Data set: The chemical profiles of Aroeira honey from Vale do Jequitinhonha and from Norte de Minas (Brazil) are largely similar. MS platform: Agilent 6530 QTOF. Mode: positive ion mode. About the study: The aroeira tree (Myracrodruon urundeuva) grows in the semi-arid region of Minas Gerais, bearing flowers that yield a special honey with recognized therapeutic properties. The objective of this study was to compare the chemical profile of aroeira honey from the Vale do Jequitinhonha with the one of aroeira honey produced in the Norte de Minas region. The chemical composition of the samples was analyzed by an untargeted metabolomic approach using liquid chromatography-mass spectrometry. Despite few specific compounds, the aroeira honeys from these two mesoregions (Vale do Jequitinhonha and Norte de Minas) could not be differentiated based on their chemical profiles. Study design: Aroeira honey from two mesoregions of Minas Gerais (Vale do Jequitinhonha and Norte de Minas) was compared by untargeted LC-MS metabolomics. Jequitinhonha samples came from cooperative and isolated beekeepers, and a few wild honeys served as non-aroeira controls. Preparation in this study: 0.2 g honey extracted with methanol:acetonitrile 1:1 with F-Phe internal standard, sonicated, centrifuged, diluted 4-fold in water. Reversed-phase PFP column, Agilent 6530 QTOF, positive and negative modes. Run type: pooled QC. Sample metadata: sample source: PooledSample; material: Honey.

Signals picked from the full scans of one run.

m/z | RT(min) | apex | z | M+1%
114.948 | 8.46 | 1.1e3 | - | -
499.144 | 8.47 | 3.2e3 | 1 | 27
234.149 | 8.47 | 2.0e3 | - | -
152.903 | 8.47 | 1.9e3 | - | -
349.098 | 8.47 | 1.6e3 | - | -
150.114 | 8.47 | 1.5e3 | - | -
127.039 | 8.47 | 1.2e3 | - | -
368.157 | 8.48 | 2.3e3 | - | -
304.119 | 8.48 | 1.8e3 | - | -
217.105 | 8.48 | 1.8e3 | - | -
507.266 | 8.48 | 1.3e3 | - | -
167.033 | 8.48 | 1.2e3 | - | -
105.034 | 8.48 | 1.2e3 | - | -
137.060 | 8.48 | 2.1e3 | - | -
372.172 | 8.49 | 2.1e3 | - | -
109.066 | 8.49 | 1.4e3 | - | -
153.140 | 8.49 | 1.2e3 | - | -
116.071 | 8.50 | 2.1e3 | - | -
149.060 | 8.50 | 1.7e3 | - | -
245.101 | 8.50 | 1.4e3 | - | -
194.120 | 8.50 | 1.3e3 | - | -
287.112 | 8.51 | 1.9e3 | - | -
439.150 | 8.51 | 1.4e3 | - | -
391.183 | 8.51 | 1.1e3 | - | -
307.176 | 8.52 | 2.4e3 | - | -
325.120 | 8.53 | 3.3e3 | - | -
441.803 | 8.53 | 1.3e3 | - | -
161.061 | 8.53 | 1.1e3 | - | -
109.073 | 8.53 | 1.1e3 | - | -
324.146 | 8.53 | 2.0e3 | - | -
171.054 | 8.53 | 1.6e3 | - | -
241.096 | 8.53 | 1.3e3 | - | -
171.094 | 8.53 | 1.1e3 | - | -
210.114 | 8.54 | 1.8e3 | - | -
111.045 | 8.54 | 1.5e3 | - | -
214.086 | 8.54 | 1.3e3 | - | -
320.185 | 8.54 | 1.2e3 | - | -
342.156 | 8.54 | 1.1e3 | - | -
137.062 | 8.55 | 1.3e3 | - | -
169.076 | 8.56 | 2.2e3 | - | -
303.141 | 8.56 | 1.3e3 | - | -
335.166 | 8.56 | 1.2e3 | - | -
333.142 | 8.57 | 2.1e3 | - | -
135.080 | 8.57 | 1.8e3 | - | -
140.956 | 8.57 | 1.2e3 | - | -
275.048 | 8.58 | 2.0e3 | - | -
136.113 | 8.58 | 1.5e3 | - | -
479.168 | 8.58 | 1.3e3 | - | -
207.031 | 8.58 | 1.2e3 | - | -
365.107 | 8.59 | 1.4e3 | - | -
336.155 | 8.59 | 1.2e3 | - | -
161.107 | 8.59 | 2.8e3 | - | -
311.104 | 8.59 | 1.6e3 | - | -
162.112 | 8.59 | 1.3e3 | - | -
190.123 | 8.60 | 4.5e3 | 1 | 22
447.134 | 8.60 | 2.3e3 | - | -
116.059 | 8.60 | 2.3e3 | - | -
265.027 | 8.60 | 1.6e3 | - | -
551.230 | 8.60 | 1.6e3 | 1 | 38
289.119 | 8.61 | 4.0e3 | - | -
425.141 | 8.61 | 2.0e3 | - | -
103.054 | 8.61 | 1.7e3 | - | -
399.128 | 8.61 | 1.6e3 | - | -
449.191 | 8.61 | 1.4e3 | - | -
294.993 | 8.61 | 1.3e3 | - | -
359.125 | 8.61 | 1.1e3 | - | -
465.186 | 8.62 | 4.3e3 | 1 | 32
275.051 | 8.62 | 2.1e3 | - | -
375.155 | 8.62 | 2.0e3 | - | -
341.021 | 8.62 | 1.8e3 | - | -
121.085 | 8.63 | 1.9e3 | - | -
429.166 | 8.63 | 1.6e3 | - | -
323.196 | 8.63 | 1.3e3 | - | -
247.108 | 8.63 | 1.1e3 | - | -
533.220 | 8.64 | 1.3e3 | - | -
297.030 | 8.64 | 1.1e3 | - | -
244.097 | 8.64 | 2.1e3 | - | -
315.155 | 8.64 | 1.4e3 | - | -
186.151 | 8.64 | 1.1e3 | - | -
312.234 | 8.65 | 1.3e3 | - | -
127.039 | 8.66 | 1.2e3 | - | -
345.041 | 8.66 | 1.1e3 | - | -
431.181 | 8.67 | 3.3e3 | - | -
287.106 | 8.67 | 2.0e3 | - | -
340.167 | 8.67 | 1.5e3 | - | -
127.074 | 8.67 | 1.1e3 | - | -
109.100 | 8.68 | 1.4e3 | - | -
280.144 | 8.68 | 1.3e3 | - | -
360.108 | 8.68 | 1.2e3 | - | -
102.944 | 8.68 | 1.1e3 | - | -
405.166 | 8.69 | 3.2e3 | - | -
177.091 | 8.69 | 1.3e3 | - | -
309.121 | 8.69 | 1.3e3 | - | -
347.124 | 8.69 | 2.8e3 | - | -
194.118 | 8.69 | 1.6e3 | - | -
186.148 | 8.69 | 1.4e3 | - | -
468.256 | 8.69 | 1.1e3 | - | -
100.933 | 8.70 | 2.0e3 | - | -
273.185 | 8.70 | 1.2e3 | - | -
193.930 | 8.70 | 1.1e3 | - | -
256.109 | 8.71 | 2.1e3 | - | -
304.128 | 8.71 | 1.5e3 | - | -
116.931 | 8.71 | 1.4e3 | - | -
349.143 | 8.71 | 1.4e3 | - | -
233.138 | 8.71 | 1.4e3 | - | -
522.184 | 8.71 | 1.3e3 | - | -
229.068 | 8.71 | 1.3e3 | - | -
365.111 | 8.71 | 1.2e3 | - | -
144.101 | 8.71 | 1.2e3 | - | -
293.142 | 8.71 | 1.2e3 | - | -
175.920 | 8.71 | 1.2e3 | - | -
114.092 | 8.73 | 2.0e3 | - | -
257.134 | 8.73 | 1.2e3 | - | -
349.102 | 8.73 | 1.1e3 | - | -
319.134 | 8.74 | 1.7e3 | - | -
211.087 | 8.75 | 3.0e3 | - | -
158.060 | 8.75 | 2.1e3 | - | -
311.140 | 8.75 | 1.3e3 | - | -
313.174 | 8.75 | 1.1e3 | - | -
244.943 | 8.75 | 1.9e3 | - | -
349.138 | 8.75 | 1.3e3 | - | -
309.126 | 8.75 | 1.2e3 | - | -
141.957 | 8.75 | 1.1e3 | - | -
271.109 | 8.76 | 2.7e3 | - | -
150.112 | 8.76 | 2.1e3 | - | -
263.140 | 8.76 | 2.0e3 | - | -
108.080 | 8.76 | 1.9e3 | - | -
265.027 | 8.76 | 1.6e3 | - | -
299.106 | 8.77 | 1.2e3 | - | -
499.143 | 8.78 | 3.5e3 | 1 | 24
266.130 | 8.78 | 3.5e3 | - | -
127.034 | 8.78 | 1.3e3 | - | -
166.960 | 8.78 | 1.2e3 | - | -
154.974 | 8.78 | 1.1e3 | - | -
161.059 | 8.79 | 1.8e3 | - | -
351.100 | 8.79 | 1.1e3 | - | -
288.125 | 8.79 | 1.1e3 | - | -
554.968 | 8.80 | 4.3e3 | - | -
552.971 | 8.80 | 2.5e3 | - | -
556.966 | 8.81 | 2.4e3 | 1 | 32
170.998 | 8.81 | 1.1e3 | - | -
286.069 | 8.81 | 1.1e3 | - | -
216.980 | 8.81 | 1.1e3 | - | -
155.155 | 8.82 | 2.8e3 | - | -
123.117 | 8.82 | 1.8e3 | - | -
283.107 | 8.82 | 1.2e3 | - | -
169.123 | 8.83 | 1.8e3 | - | -
279.066 | 8.83 | 1.6e3 | - | -
149.056 | 8.83 | 1.4e3 | - | -
315.152 | 8.83 | 1.2e3 | - | -
341.068 | 8.84 | 1.9e3 | - | -
151.112 | 8.84 | 1.8e3 | - | -
310.145 | 8.84 | 1.7e3 | - | -
121.099 | 8.84 | 1.1e3 | - | -
315.157 | 8.85 | 2.0e3 | - | -
204.071 | 8.85 | 1.4e3 | - | -
211.147 | 8.85 | 1.3e3 | - | -
209.115 | 8.86 | 3.1e3 | - | -
387.145 | 8.86 | 1.7e3 | - | -
311.144 | 8.86 | 1.1e3 | - | -
256.947 | 8.86 | 1.1e3 | - | -
121.063 | 8.86 | 4.8e3 | 1 | 17
205.030 | 8.86 | 3.3e3 | - | -
156.034 | 8.86 | 2.8e3 | 2 | 18
357.116 | 8.86 | 2.5e3 | - | -
225.033 | 8.86 | 2.3e3 | - | -
501.050 | 8.86 | 2.3e3 | - | -
431.181 | 8.86 | 2.1e3 | - | -
345.149 | 8.86 | 2.0e3 | - | -
569.146 | 8.86 | 1.8e3 | 1 | 48
207.032 | 8.86 | 1.8e3 | - | -
285.001 | 8.86 | 1.5e3 | - | -
483.036 | 8.86 | 1.4e3 | - | -
114.066 | 8.86 | 1.4e3 | - | -
219.115 | 8.86 | 1.2e3 | - | -
681.222 | 8.86 | 1.2e3 | - | -
316.952 | 8.86 | 1.2e3 | - | -
225.001 | 8.86 | 1.1e3 | - | -
136.076 | 8.87 | 4.6e3 | - | -
159.042 | 8.87 | 4.1e3 | - | -
208.990 | 8.87 | 4.0e3 | - | -
607.110 | 8.87 | 3.7e3 | 1 | 34
425.053 | 8.87 | 3.3e3 | 1 | 33
264.980 | 8.87 | 3.1e3 | - | -
253.030 | 8.87 | 3.0e3 | - | -
431.067 | 8.87 | 2.8e3 | - | -
414.271 | 8.87 | 2.6e3 | - | -
365.107 | 8.87 | 2.0e3 | - | -
307.150 | 8.87 | 1.9e3 | - | -
449.076 | 8.87 | 1.8e3 | - | -
345.043 | 8.87 | 1.7e3 | - | -
589.196 | 8.87 | 1.6e3 | - | -
359.129 | 8.87 | 1.5e3 | - | -
360.109 | 8.87 | 1.5e3 | - | -
107.050 | 8.87 | 1.5e3 | - | -
623.075 | 8.87 | 1.4e3 | - | -
399.126 | 8.87 | 1.4e3 | - | -
119.049 | 8.87 | 1.4e3 | - | -
316.995 | 8.87 | 1.2e3 | - | -
243.943 | 8.87 | 1.2e3 | - | -
